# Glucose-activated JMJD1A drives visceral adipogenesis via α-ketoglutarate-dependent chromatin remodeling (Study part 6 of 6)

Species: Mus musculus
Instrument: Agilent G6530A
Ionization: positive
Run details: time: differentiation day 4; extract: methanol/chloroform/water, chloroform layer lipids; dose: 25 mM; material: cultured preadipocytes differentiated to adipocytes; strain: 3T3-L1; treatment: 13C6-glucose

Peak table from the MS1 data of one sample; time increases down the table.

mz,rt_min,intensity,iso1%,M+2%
285.242,11.97,7.4e2,-,-
312.325,11.97,6.3e2,-,-
817.639,11.97,5.3e2,41,24
284.295,11.97,3.7e2,-,-
799.644,11.97,3.3e2,-,-
562.520,11.97,3.2e2,57,-
314.275,11.97,2.9e2,-,-
609.543,11.97,2.7e2,-,-
823.635,11.98,5.1e2,-,-
225.134,11.98,4.7e2,-,-
142.124,11.98,4.4e2,-,-
597.532,11.98,3.8e2,-,-
738.618,11.98,3.7e2,55,-
133.086,11.98,3.7e2,-,-
316.278,11.98,3.1e2,-,-
114.113,11.98,2.9e2,-,-
130.160,11.99,9.2e2,-,-
313.272,11.99,7.2e2,-,-
787.656,11.99,4.7e2,-,-
448.288,11.99,3.7e2,-,-
248.164,11.99,2.8e2,-,-
561.516,12.00,6.2e2,-,-
372.256,12.00,4.2e2,-,-
854.053,12.00,3.6e2,-,-
781.591,12.00,3.0e2,-,-
365.361,12.02,3.5e2,-,-
183.089,12.02,3.3e2,-,-
150.028,12.03,3.1e2,-,-
205.142,12.04,3.1e2,-,-
219.175,12.05,4.2e2,-,-
1498.113,12.06,6.4e2,112,55
174.127,12.07,5.8e2,-,-
1492.121,12.08,1.0e3,89,39
761.598,12.08,6.1e2,-,-
772.589,12.08,6.0e2,-,-
114.109,12.08,4.3e2,-,-
758.566,12.08,3.1e2,-,-
404.234,12.08,3.0e2,-,-
776.590,12.09,4.7e2,-,-
924.010,12.09,3.4e2,-,-
116.110,12.10,4.5e2,-,-
1516.121,12.10,3.5e2,79,-
237.180,12.10,2.9e2,-,-
566.549,12.12,1.0e3,-,-
1494.128,12.12,4.1e2,-,-
109.102,12.12,3.2e2,-,-
548.539,12.13,1.2e3,46,18
400.286,12.13,1.1e3,30,-
773.648,12.13,1.1e3,54,-
768.553,12.13,5.3e2,-,-
111.089,12.13,4.0e2,-,-
596.526,12.14,4.5e2,-,-
826.629,12.14,3.2e2,-,-
758.576,12.14,3.2e2,-,-
734.568,12.14,3.1e2,-,-
564.497,12.15,2.8e2,-,-
207.164,12.15,2.7e2,-,-
605.547,12.16,6.3e2,-,-
561.493,12.16,5.7e2,53,25
693.985,12.16,2.7e2,-,-
296.239,12.17,5.3e2,-,-
372.254,12.17,5.1e2,-,-
567.550,12.17,4.0e2,47,-
750.579,12.17,4.0e2,38,-
225.131,12.18,3.9e2,-,-
151.097,12.19,1.0e3,14,-
572.514,12.19,3.7e2,-,-
420.233,12.19,3.3e2,-,-
150.025,12.20,3.4e2,-,-
606.551,12.20,2.9e2,-,-
297.243,12.20,2.8e2,-,-
414.302,12.21,6.8e2,-,-
280.161,12.21,5.3e2,-,-
282.279,12.21,2.9e2,-,-
717.560,12.23,6.1e2,48,-
749.589,12.23,5.6e2,-,-
801.670,12.23,4.5e2,-,-
530.488,12.23,3.3e2,-,-
526.482,12.24,1.0e3,46,-
329.158,12.24,5.2e2,-,-
600.512,12.24,4.9e2,-,-
207.159,12.24,4.3e2,-,-
804.620,12.24,3.2e2,-,-
528.489,12.24,3.0e2,-,-
205.145,12.25,4.0e2,-,-
155.072,12.25,3.3e2,-,-
311.306,12.25,2.8e2,-,-
434.249,12.25,2.8e2,-,-
142.124,12.26,5.2e2,-,-
311.253,12.26,4.5e2,-,-
762.590,12.26,2.9e2,-,-
716.555,12.27,1.1e3,-,-
740.556,12.27,7.2e2,-,-
362.340,12.27,4.4e2,-,-
854.061,12.27,3.8e2,-,-
798.618,12.28,9.9e2,-,-
111.092,12.28,3.8e2,-,-
601.517,12.29,5.8e2,-,-
365.356,12.29,5.6e2,-,-
448.288,12.29,3.7e2,-,-
252.190,12.30,8.5e2,-,-
281.212,12.30,4.7e2,-,-
114.110,12.30,3.3e2,-,-
125.097,12.31,2.9e2,-,-
466.497,12.33,9.5e2,-,-
597.565,12.33,6.1e2,-,-
365.360,12.33,3.8e2,-,-
174.129,12.34,5.7e2,-,-
570.507,12.34,3.6e2,-,-
396.351,12.34,3.5e2,-,-
592.550,12.35,1.1e3,-,-
780.583,12.35,8.5e2,40,-
596.553,12.35,5.2e2,-,-
393.290,12.35,4.1e2,-,-
163.133,12.35,3.6e2,-,-
339.284,12.35,2.9e2,-,-
314.270,12.36,1.1e3,-,-
749.620,12.36,8.2e2,-,-
467.500,12.36,3.2e2,-,-
798.630,12.37,7.8e2,-,-
312.327,12.37,6.1e2,-,-
551.493,12.37,4.6e2,-,-
261.148,12.37,4.0e2,-,-
611.535,12.37,3.8e2,-,-
317.285,12.37,3.3e2,-,-
628.538,12.37,3.0e2,-,-
567.495,12.38,9.8e2,43,-
595.560,12.38,9.4e2,54,-
316.282,12.38,7.8e2,-,-
594.556,12.38,7.3e2,-,-
612.546,12.38,6.7e2,-,-
207.163,12.38,3.8e2,-,-
496.571,12.39,4.2e2,-,-
315.274,12.39,4.0e2,-,-
589.478,12.39,3.6e2,-,-
185.115,12.39,3.5e2,-,-
280.160,12.39,3.5e2,-,-
101.070,12.39,2.9e2,-,-
684.557,12.39,2.8e2,62,-
130.157,12.40,8.0e2,14,-
255.231,12.40,3.7e2,-,-
781.593,12.40,3.4e2,-,-
603.526,12.40,3.4e2,-,-
556.508,12.40,2.8e2,-,-
129.104,12.41,5.6e2,-,-
742.569,12.41,3.2e2,-,-
782.634,12.41,3.1e2,-,-
766.574,12.44,3.2e2,56,-
168.124,12.44,2.9e2,-,-
782.643,12.46,4.0e2,-,-
130.051,12.46,3.4e2,-,-
428.378,12.46,3.4e2,-,-
111.088,12.46,3.3e2,-,-
188.130,12.47,3.5e2,-,-
130.161,12.48,8.2e2,-,-
822.629,12.48,5.5e2,53,-
864.644,12.49,3.0e2,63,-
253.210,12.49,2.9e2,-,-
784.585,12.50,7.2e2,-,-
100.112,12.50,6.1e2,-,-
269.212,12.50,3.6e2,-,-
114.111,12.50,3.4e2,-,-
742.575,12.50,3.2e2,-,-
804.602,12.51,5.0e2,-,-
284.295,12.51,4.2e2,-,-
183.090,12.51,2.9e2,-,-
252.189,12.52,8.3e2,-,-
372.255,12.52,5.2e2,-,-
785.593,12.54,3.3e2,-,-
396.351,12.55,4.1e2,-,-
312.324,12.56,6.7e2,-,-
808.666,12.56,3.1e2,-,-
776.551,12.56,2.9e2,-,-
825.664,12.57,4.4e2,-,-
142.122,12.57,3.9e2,-,-
107.070,12.57,3.3e2,-,-
188.132,12.57,3.2e2,-,-
314.275,12.57,3.1e2,-,-
598.517,12.58,7.1e2,-,-
284.290,12.58,3.4e2,-,-
101.067,12.58,3.2e2,-,-
205.142,12.58,2.7e2,-,-
555.506,12.61,6.4e2,-,-
796.617,12.61,4.4e2,-,-
163.133,12.61,4.0e2,-,-
564.537,12.61,2.9e2,-,-
129.057,12.61,2.8e2,-,-
630.538,12.62,4.6e2,-,-
114.109,12.62,4.2e2,-,-
589.481,12.62,3.5e2,-,-
281.214,12.62,3.0e2,-,-
175.161,12.62,2.9e2,-,-
558.514,12.64,6.0e2,-,-
567.496,12.64,4.8e2,-,-
560.524,12.64,4.4e2,-,-
640.554,12.64,3.2e2,-,-
874.648,12.64,3.2e2,-,-
574.551,12.65,4.4e2,-,-
631.548,12.65,4.0e2,-,-
437.345,12.65,2.8e2,-,-
